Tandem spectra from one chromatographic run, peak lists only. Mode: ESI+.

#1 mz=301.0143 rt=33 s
idx m/z height
1 186.0891 100
2 221.0577 58
3 185.0813 44
4 108.0679 30
5 223.0558 27
6 204.0305 19
7 107.0604 11
8 187.0925 10
9 169.0621 8
10 219.0430 8
11 222.0603 8
12 159.0763 5
13 170.0679 4

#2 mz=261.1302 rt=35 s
idx m/z height
1 261.1296 100
2 120.0883 11
3 226.8867 11
4 190.1335 10
5 178.8968 9
6 169.9299 9
7 183.0873 8
8 124.9684 8
9 105.0713 8
10 155.0326 8
11 157.0140 8
12 191.0539 8
13 197.9107 8
14 148.9140 8
15 156.9567 8
16 161.0271 8
17 162.8973 8
18 132.1073 7
19 139.0058 7
20 141.9744 7
21 221.0591 7
22 197.0252 7
23 121.0880 7
24 129.8981 7
25 211.0497 7
26 223.0496 7
27 185.0884 7
28 115.0067 6
29 243.0332 6
30 132.8989 6
31 121.1165 6
32 154.9386 6
33 201.1227 6
34 218.9922 5
35 244.8836 5
36 186.9945 5

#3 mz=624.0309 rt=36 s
idx m/z height
1 622.0286 100
2 540.0046 12
3 477.9874 5
4 558.0145 4

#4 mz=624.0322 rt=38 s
idx m/z height
1 622.0289 100
2 540.0049 12
3 477.9886 6
4 558.0157 5
5 475.9935 4

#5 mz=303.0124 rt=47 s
idx m/z height
1 186.0888 100
2 221.0573 52
3 185.0807 48
4 108.0673 47
5 223.0548 23
6 204.0320 17
7 107.0587 16
8 187.0911 16
9 109.0701 14
10 219.0422 8
11 169.0649 8
12 206.0293 8
13 186.1320 6
14 222.0597 6
15 170.0707 5
16 147.1268 5
17 142.0525 5
18 168.0590 5
19 276.8981 5
20 203.1036 5
21 217.8639 5
22 150.1829 5
23 160.0851 5
24 193.0913 5
25 205.0353 5
26 117.0493 5
27 253.8775 5
28 122.0216 4
29 159.0760 4
30 180.0284 4
31 220.1349 4
32 287.2346 4
33 229.9147 4
34 157.0774 4
35 159.0051 4
36 120.0773 4

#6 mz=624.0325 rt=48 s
idx m/z height
1 622.0292 100
2 540.0051 12
3 477.9890 5
4 558.0154 4
5 393.9683 4

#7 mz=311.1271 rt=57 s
idx m/z height
1 198.0432 100
2 216.0574 79
3 152.0374 45
4 188.0576 30
5 170.0471 28
6 194.9854 19
7 234.0654 16
8 161.0067 15
9 176.9719 14
10 197.0504 14
11 287.9620 13
12 238.8645 13
13 158.0844 13
14 201.9977 13
15 184.0246 13
16 176.0898 12
17 185.0263 12
18 93.8859 12
19 212.9774 12
20 236.0681 12
21 182.9448 12
22 135.9828 12
23 96.8872 12
24 277.1168 12
25 139.0487 12
26 179.0485 12
27 159.0556 11
28 204.0256 11
29 182.9854 11
30 197.0739 11
31 198.0947 11
32 163.0870 11
33 136.0736 11
34 104.0611 11
35 175.1415 11
36 199.0472 10

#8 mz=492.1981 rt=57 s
idx m/z height
1 172.0430 100
2 283.1300 53
3 285.1282 48
4 190.0553 45
5 303.1373 42
6 379.1135 35
7 284.0410 33
8 208.0635 30
9 266.0288 29
10 397.1256 29
11 286.1326 27
12 265.1204 24
13 302.0509 24
14 188.0562 17
15 170.0487 14
16 285.0428 11
17 313.2056 11
18 398.1297 10
19 173.0442 10
20 380.1082 10
21 301.1395 9
22 152.0397 8
23 114.0889 8
24 175.9157 8
25 302.0892 8
26 96.0847 7
27 230.9894 7
28 265.9868 7
29 381.0134 7
30 176.0409 7
31 320.0586 6
32 324.0611 6
33 150.0272 6
34 283.1794 6
35 284.1282 6
36 144.9841 6

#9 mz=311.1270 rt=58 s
idx m/z height
1 216.0537 100
2 198.0435 76
3 170.0473 51
4 234.0641 26
5 199.0949 18
6 152.0378 17
7 114.0911 14
8 198.0809 13
9 266.8986 12
10 171.0539 12
11 197.0784 12
12 230.1261 11
13 233.1301 11
14 243.8645 11
15 172.9570 11
16 188.0597 11
17 158.0593 11
18 174.9048 10
19 236.1415 10
20 185.0561 10
21 136.0709 10
22 183.0471 10
23 120.0819 10
24 244.8682 9
25 168.0515 9
26 167.0788 9
27 295.1951 9
28 158.9579 9
29 307.1175 9
30 199.0057 9
31 160.0626 9
32 209.0591 9
33 299.1015 9
34 99.0080 8
35 113.0603 8
36 169.8860 8

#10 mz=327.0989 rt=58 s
idx m/z height
1 170.0256 100
2 299.1049 48
3 281.0912 42
4 188.0369 40
5 204.0358 32
6 186.0197 25
7 214.0165 22
8 168.0058 18
9 172.0444 17
10 282.0998 16
11 96.0801 16
12 168.0276 14
13 215.0210 12
14 171.0260 11
15 198.0423 11
16 300.1059 10
17 214.0754 10
18 232.0256 10
19 140.9886 10
20 189.0385 9
21 110.0747 8
22 165.9963 8
23 191.0364 8
24 208.0645 8
25 220.8701 8
26 137.0582 8
27 169.0146 8
28 184.0038 8
29 301.1031 8
30 299.1419 7
31 147.9624 7
32 199.0590 7
33 201.2159 7
34 220.1145 7
35 114.0853 7
36 251.8665 7

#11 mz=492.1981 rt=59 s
idx m/z height
1 190.0537 100
2 172.0439 95
3 285.1278 82
4 379.1130 51
5 266.0313 51
6 283.1334 40
7 265.1237 36
8 303.1397 35
9 284.0425 34
10 397.1270 31
11 302.0551 30
12 266.1220 19
13 284.1347 18
14 191.0592 18
15 301.1433 18
16 208.0664 18
17 286.1316 16
18 152.0361 15
19 380.1043 13
20 304.1466 12
21 170.0473 11
22 380.1681 11
23 136.0745 11
24 452.2854 10
25 169.0166 9
26 331.3659 9
27 359.8475 9
28 285.0456 9
29 284.2870 9
30 284.0926 9
31 173.0473 8
32 282.9994 8
33 183.0094 8
34 228.1342 8
35 293.1154 8
36 172.1024 8

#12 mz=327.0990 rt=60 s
idx m/z height
1 170.0249 100
2 299.1057 84
3 188.0379 76
4 214.0163 45
5 281.0948 33
6 186.0202 29
7 168.0092 24
8 300.1093 23
9 232.0242 20
10 282.0969 18
11 169.0191 16
12 297.1028 16
13 96.0782 14
14 168.0287 12
15 171.0254 12
16 252.0916 11
17 231.0285 11
18 172.0490 10
19 306.9002 10
20 215.0142 10
21 199.9930 10
22 110.9740 10
23 184.0084 10
24 126.9898 9
25 194.1093 9
26 158.0025 9
27 279.0527 9
28 280.0930 9
29 139.8979 9
30 233.0269 9
31 183.1573 9
32 253.0667 9
33 258.8449 9
34 114.0920 9
35 120.0862 9
36 211.0527 9

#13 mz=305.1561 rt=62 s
idx m/z height
1 305.1569 100
2 151.0766 22
3 152.0362 22
4 160.0802 21
5 153.0713 21
6 170.0468 17
7 133.0659 15
8 188.0593 13
9 116.1009 10
10 226.8719 9
11 153.0494 9
12 185.1021 9
13 96.0127 8
14 179.0485 8
15 190.0516 8
16 199.1087 8
17 143.0685 8
18 252.0999 8
19 144.0402 8
20 172.0437 8
21 199.1460 8
22 289.0931 8
23 197.1258 8
24 207.1379 8
25 222.1778 7
26 266.1263 7
27 144.9985 7
28 151.0980 7
29 173.8707 7
30 215.1295 7
31 160.8784 7
32 194.8717 7
33 101.9850 7
34 139.0481 7
35 172.1084 7
36 129.1043 7

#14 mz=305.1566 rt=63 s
idx m/z height
1 305.1570 100
2 151.0741 26
3 188.0574 15
4 160.0770 12
5 199.1158 12
6 152.0373 9
7 190.0558 9
8 142.0731 8
9 185.0372 8
10 145.0200 7
11 162.0757 6
12 217.1577 6
13 208.0699 6
14 121.1034 6
15 198.0423 6
16 145.1158 6
17 172.0487 6
18 116.0966 6
19 189.0470 6
20 142.0243 5
21 198.8824 5
22 287.1294 5
23 133.0651 5
24 139.0576 5
25 149.0549 5
26 185.0047 5
27 261.1237 5
28 265.9836 5
29 171.0617 5
30 208.8896 5
31 245.8958 5
32 163.0253 5
33 129.0997 5
34 131.9794 5
35 136.0732 5
36 148.9699 5

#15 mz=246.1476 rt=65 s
idx m/z height
1 136.0722 100
2 170.0479 53
3 152.0358 49
4 151.0730 44
5 188.0585 25
6 114.0899 23
7 142.0688 19
8 160.0827 16
9 184.9858 14
10 171.0513 10
11 103.0658 10
12 130.0818 10
13 133.0633 9
14 171.0825 9
15 115.0985 8
16 107.0468 8
17 100.9298 8
18 206.9262 8
19 103.8503 8
20 153.0443 8
21 206.0702 8
22 179.0139 8
23 156.9045 7
24 232.9147 7
25 170.0208 7
26 96.0809 7
27 222.0623 7
28 175.0678 7
29 222.0000 7
30 95.9971 7
31 172.9283 7
32 163.9869 7
33 166.1013 7
34 97.9910 7
35 146.0638 7
36 150.0248 6

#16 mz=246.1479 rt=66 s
idx m/z height
1 136.0729 100
2 170.0468 38
3 151.0746 29
4 142.0711 22
5 152.0358 20
6 160.0778 19
7 114.0911 12
8 188.0564 12
9 154.0805 11
10 132.1006 10
11 97.9880 9
12 199.1179 9
13 135.0665 8
14 151.0149 8
15 206.0674 8
16 190.1117 8
17 101.9529 7
18 153.0502 7
19 221.9970 7
20 171.0532 7
21 176.9719 6
22 68.9362 6
23 73.9850 6
24 206.9161 6
25 140.0672 6
26 159.0081 6
27 189.0443 6
28 151.0307 6
29 134.0680 5
30 98.9506 5
31 133.0651 5
32 202.9877 5
33 152.0696 5
34 141.0216 5
35 178.0817 5
36 199.1432 5

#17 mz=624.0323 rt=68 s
idx m/z height
1 622.0291 100
2 540.0060 14
3 477.9897 5
4 558.0137 5

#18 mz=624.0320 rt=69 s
idx m/z height
1 622.0288 100
2 540.0050 13
3 477.9886 5

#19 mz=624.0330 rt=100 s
idx m/z height
1 622.0286 100
2 540.0051 13
3 477.9881 5
4 558.0162 4

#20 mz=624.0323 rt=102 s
idx m/z height
1 622.0284 100
2 540.0054 13
3 477.9887 5

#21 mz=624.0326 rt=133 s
idx m/z height
1 622.0287 100
2 540.0054 14
3 477.9892 6
4 558.0139 6
5 393.9694 4

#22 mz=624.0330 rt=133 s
idx m/z height
1 622.0292 100
2 540.0051 14
3 477.9887 6
4 558.0155 5

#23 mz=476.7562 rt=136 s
idx m/z height
1 237.1338 100
2 110.0714 60
3 166.0582 59
4 199.1067 53
5 209.1389 47
6 251.1493 41
7 328.1464 30
8 220.1083 29
9 223.1527 29
10 147.1106 26
11 164.1187 25
12 130.0858 24
13 321.1209 24
14 365.1491 23
15 258.1439 23
16 356.1377 23
17 129.1018 22
18 352.1972 20
19 276.1573 19
20 227.1052 18
21 176.1160 17
22 213.1224 17
23 290.1606 17
24 215.1345 16
25 277.0994 16
26 130.1021 16
27 278.1452 15
28 238.1391 15
29 139.0832 14
30 237.1843 14
31 337.1802 14
32 427.7233 13
33 434.2596 13
34 185.0939 13
35 221.1035 13
36 231.0845 13

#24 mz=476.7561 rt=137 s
idx m/z height
1 110.0703 100
2 237.1334 52
3 220.1067 42
4 166.0603 37
5 276.1537 37
6 223.1517 33
7 199.1072 30
8 251.1495 27
9 129.1005 26
10 130.0858 26
11 227.0997 21
12 350.2141 20
13 95.0568 19
14 209.1395 18
15 365.1537 17
16 238.1362 16
17 102.0568 16
18 427.7156 15
19 258.1431 15
20 277.0951 15
21 178.1329 14
22 451.2720 14
23 232.9965 14
24 351.2229 13
25 417.1479 13
26 321.1205 12
27 356.1450 12
28 147.1097 12
29 189.0378 11
30 427.2288 11
31 207.1091 11
32 405.1946 11
33 229.1168 10
34 206.1548 10
35 295.1129 10
36 136.0778 10

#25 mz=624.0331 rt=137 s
idx m/z height
1 622.0288 100
2 540.0052 12
3 477.9881 5
4 558.0153 5

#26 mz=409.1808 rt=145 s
idx m/z height
1 409.1823 100
2 147.1118 17
3 157.0982 13
4 129.1007 12
5 159.0772 12
6 407.1883 11
7 120.0882 10
8 110.0670 10
9 233.0682 10
10 258.1436 9
11 136.0742 9
12 155.0762 9
13 225.1682 8
14 243.1415 8
15 287.1291 7
16 262.0847 7
17 148.1073 7
18 173.1294 7
19 216.0983 7
20 286.1901 6
21 135.9641 6
22 183.1134 6
23 239.1472 6
24 126.0729 6
25 143.0802 6
26 221.0945 6
27 125.0972 6
28 149.0256 6
29 197.0056 6
30 318.8468 6
31 176.1160 6
32 242.1414 6
33 315.1696 6
34 298.1720 6
35 175.0860 6
36 200.9789 6

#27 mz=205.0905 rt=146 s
idx m/z height
1 189.0428 100
2 145.0168 82
3 161.0643 72
4 163.0272 67
5 139.0497 47
6 183.0760 46
7 100.9901 39
8 190.0462 37
9 142.9987 21
10 158.9577 20
11 124.9923 16
12 181.0343 16
13 127.0031 16
14 187.0275 15
15 139.0737 15
16 100.0192 14
17 126.0436 14
18 117.0343 14
19 105.0305 13
20 174.0679 12
21 112.9933 11
22 119.0011 11
23 104.0306 11
24 141.0002 10
25 95.0212 10
26 140.0647 10
27 180.9097 10
28 176.1028 10
29 96.9830 9
30 190.0786 9
31 162.0628 9
32 130.8966 9
33 193.0361 9
34 113.0330 9
35 131.0879 9

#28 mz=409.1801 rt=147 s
idx m/z height
1 409.1831 100
2 186.1229 19
3 129.1048 18
4 120.0830 17
5 313.2036 13
6 136.0748 12
7 300.1298 12
8 407.2349 12
9 231.0374 12
10 308.0048 12
11 222.9486 12
12 114.0910 11
13 184.1080 11
14 159.1157 10
15 141.9623 10
16 214.0490 10
17 257.1939 10
18 322.2063 10
19 156.0735 10
20 352.1474 10
21 165.0499 10
22 270.2635 10
23 339.2156 10
24 57.0099 10
25 130.0476 10
26 142.0526 10
27 260.0921 9
28 277.1359 9
29 194.9788 9
30 305.1716 9
31 313.1086 9
32 407.1852 9
33 144.1021 9
34 147.0786 9
35 123.0778 9
36 221.0235 9

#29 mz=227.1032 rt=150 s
idx m/z height
1 189.0423 100
2 145.0172 90
3 100.9898 77
4 139.0494 55
5 163.0268 47
6 161.0642 46
7 207.0531 46
8 183.0765 37
9 205.0875 36
10 181.0391 34
11 227.1009 31
12 119.0011 28
13 126.0442 21
14 114.0909 18
15 118.9430 18
16 187.0269 17
17 146.0174 15
18 117.0386 13
19 149.0086 13
20 190.0843 13
21 215.8764 12
22 138.0430 12
23 174.0698 12
24 104.9796 11
25 107.0817 11
26 105.9380 11
27 124.9908 11
28 161.0159 11
29 221.0088 11
30 221.0679 11
31 127.0412 11
32 159.0386 11
33 188.9594 11
34 200.8662 10
35 129.9479 10
36 184.0811 10

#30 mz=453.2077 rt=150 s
idx m/z height
1 453.2087 100
2 129.1011 13
3 175.1151 12
4 136.0780 12
5 199.0644 12
6 451.2141 12
7 270.1329 11
8 187.1468 11
9 448.2661 10
10 120.0788 10
11 285.0480 10
12 222.1243 10
13 240.1330 10
14 189.0497 9
15 215.1352 9
16 159.0906 9
17 110.0696 9
18 138.0722 9
19 213.1572 8
20 192.0789 8
21 226.1196 8
22 187.0760 7
23 351.1447 7
24 341.2442 7
25 415.4440 7
26 296.1895 7
27 211.1424 7
28 374.1533 7
29 52.9051 7
30 180.1121 7
31 231.0555 7
32 205.1855 7
33 234.1544 7
34 112.0812 7
35 358.2012 7
36 408.6816 6

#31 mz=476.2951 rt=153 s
idx m/z height
1 133.0825 100
2 177.1072 55
3 459.2680 18
4 134.0845 10
5 129.0978 7
6 110.0670 6
7 221.1317 5
8 411.1759 4
9 195.1099 4
10 130.0830 4
11 131.0672 4
12 239.1442 4

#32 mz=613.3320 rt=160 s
idx m/z height
1 613.3320 100
2 325.1831 6
3 120.0782 6
4 155.0853 6
5 312.1478 5
6 130.0439 5
7 129.1015 5
8 355.1414 4
9 226.1553 4
10 274.1277 4
11 325.1548 4
12 258.1410 4
13 199.1039 4
14 284.1930 4
15 299.1968 4
16 173.1222 4
17 342.1330 4
18 311.1448 4
19 302.0948 4
20 301.1868 3
21 184.0716 3
22 102.0520 3
23 155.1224 3
24 165.0991 3
25 422.1106 3
26 370.2114 3
27 553.2102 3
28 169.1308 3
29 455.1343 3
30 503.0305 3
31 171.1115 3
32 437.2003 3
33 105.0639 3
34 110.0692 3
35 584.8099 3
36 169.0946 3

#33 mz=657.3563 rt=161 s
idx m/z height
1 657.3571 100
2 129.0975 3
3 141.0978 2
4 177.1132 2
5 243.0489 2
6 244.1534 2
7 284.1215 2
8 543.9084 2
9 107.0558 2
10 237.1629 2
11 388.4595 2
12 501.2444 2
13 643.7952 2
14 197.1193 1
15 159.0879 1
16 574.8685 1
17 186.1180 1
18 360.1825 1
19 508.6905 1
20 214.0786 1
21 117.9832 1
22 347.0406 1
23 437.4936 1
24 200.1056 1
25 325.6945 1
26 343.1596 1
27 338.7295 1
28 183.1335 1
29 314.6722 1
30 136.0762 1
31 173.1248 1
32 224.1051 1
33 410.0524 1
34 522.2155 1
35 169.1773 1
36 185.0905 1

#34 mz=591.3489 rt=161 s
idx m/z height
1 306.9971 100
2 129.0984 40
3 155.0777 38
4 147.1101 36
5 539.3282 28
6 418.2234 28
7 197.1251 25
8 169.1320 24
9 242.1079 22
10 213.0841 22
11 470.3228 21
12 308.9924 21
13 156.0115 19
14 130.0843 18
15 201.1199 17
16 285.0136 17
17 311.1456 17
18 286.1282 15
19 287.0105 15
20 429.2315 15
21 211.1387 14
22 307.9965 14
23 225.1183 14
24 287.1407 14
25 313.1801 13
26 493.3094 13
27 224.0975 13
28 296.1519 13
29 244.0867 12
30 329.1485 12
31 298.1721 12
32 523.2903 12
33 491.3049 12
34 169.0930 12
35 294.1755 12
36 280.1261 12

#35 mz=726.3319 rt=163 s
idx m/z height
1 129.0999 100
2 285.0170 53
3 226.1149 39
4 240.1313 25
5 130.1047 20
6 344.1211 19
7 156.0101 18
8 294.1778 17
9 212.1378 14
10 415.1610 14
11 201.0833 14
12 424.2184 14
13 312.9991 13
14 341.9752 12
15 624.9817 12
16 345.1256 12
17 443.2131 12
18 726.3325 12
19 258.1401 12
20 222.1199 11
21 215.1363 11
22 213.0818 11
23 423.2133 11
24 306.9973 10
25 376.9869 10
26 544.1999 10
27 277.1552 10
28 373.1660 9
29 657.2775 9
30 185.0894 9
31 245.1222 9
32 318.1013 9
33 526.1989 9
34 626.9753 8
35 243.1355 8
36 606.9758 8

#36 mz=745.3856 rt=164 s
idx m/z height
1 745.3867 100
2 285.0079 49
3 637.0742 18
4 156.0033 17
5 287.0047 13
6 638.0859 12
7 171.1044 11
8 639.0748 10
9 186.1145 9
10 215.1342 9
11 324.9640 7
12 195.0216 7
13 169.1257 7
14 358.9740 6
15 155.0712 6
16 400.9831 6
17 225.0366 6
18 286.0154 6
19 244.0888 6
20 716.4050 6
21 576.6254 5
22 242.1386 5
23 557.9914 5
24 449.8733 5
25 157.0057 5
26 308.1629 5
27 145.0833 5
28 167.0306 5
29 212.0298 5
30 284.1664 5
31 397.6969 5
32 664.0043 5
33 221.1178 5
34 313.2130 5
35 340.6646 5
36 512.2679 5

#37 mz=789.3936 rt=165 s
idx m/z height
1 789.3945 100
2 284.9988 10
3 501.0250 9
4 283.1209 8
5 203.0886 6
6 184.0581 5
7 147.1083 5
8 787.2126 5
9 658.1970 4
10 133.0766 4
11 501.0908 4
12 269.1471 4
13 524.2542 4
14 215.9948 4
15 287.1219 3
16 240.1248 3
17 274.1172 3
18 726.4070 3
19 244.1090 3
20 130.0893 3
21 260.1461 3
22 468.2148 3
23 617.9240 3
24 286.9980 3
25 326.1522 3
26 502.0356 3
27 503.0368 3
28 217.1107 3
29 751.8481 3
30 492.2313 3
31 616.6893 3
32 202.1125 3
33 219.0318 3
34 310.1703 3
35 779.4409 3
36 224.1237 3

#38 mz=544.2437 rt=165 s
idx m/z height
1 155.9997 100
2 267.0998 71
3 120.0734 50
4 203.1049 49
5 285.0013 45
6 295.0889 28
7 129.0934 23
8 147.1030 22
9 446.2357 22
10 248.1433 20
11 344.1786 20
12 167.0703 19
13 130.0806 19
14 181.0821 19
15 358.1552 18
16 485.0596 18
17 115.0765 18
18 213.1028 17
19 487.0526 17
20 261.1284 17
21 136.0644 17
22 408.1800 17
23 200.1308 16
24 322.9451 16
25 185.0972 16
26 495.2413 16
27 228.1221 16
28 300.1317 15
29 326.1457 14
30 184.0672 14
31 171.0991 13
32 186.0793 13
33 477.2081 13
34 403.1839 13
35 356.1511 13
36 340.1490 13

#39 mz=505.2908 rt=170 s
idx m/z height
1 177.1110 100
2 133.0856 100
3 144.0763 45
4 221.1350 30
5 166.0887 25
6 102.0672 23
7 188.1011 18
8 175.0962 14
9 479.2447 13
10 349.1794 12
11 129.1013 11
12 219.1159 11
13 254.1556 10
14 142.8807 10
15 124.0800 10
16 196.0862 10
17 288.1678 9
18 393.2059 9
19 488.8978 9
20 265.1608 9
21 270.1136 9
22 309.1981 9
23 342.2024 9
24 136.0812 9
25 321.1193 9
26 160.9893 9
27 361.1571 9
28 92.9886 8
29 435.2102 8

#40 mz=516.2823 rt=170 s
idx m/z height
1 516.2807 100
2 133.0841 36
3 177.1123 19
4 124.0805 13
5 102.0665 9
6 513.2747 7
7 233.0706 7
8 144.0764 7
9 514.2673 7
10 155.1010 6
11 146.0916 6
12 513.7755 6
13 120.0824 5
14 135.1060 5
15 178.1126 5
16 166.0874 4
17 134.0878 4
18 175.0952 4
19 342.0724 4
20 479.2359 4
21 358.1339 3
22 287.1328 3
23 184.0758 3
24 143.0899 3
25 167.1328 3
26 324.0761 3
27 375.2002 3
28 449.1044 3
29 130.1044 3
30 168.1110 3
31 298.0521 3
32 304.1380 3

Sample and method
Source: Homo sapiens
Instrument: maXis
Preparation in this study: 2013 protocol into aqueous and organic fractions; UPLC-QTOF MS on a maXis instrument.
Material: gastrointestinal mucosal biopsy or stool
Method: organic extract, maXis
Data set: Human dataset
Accession: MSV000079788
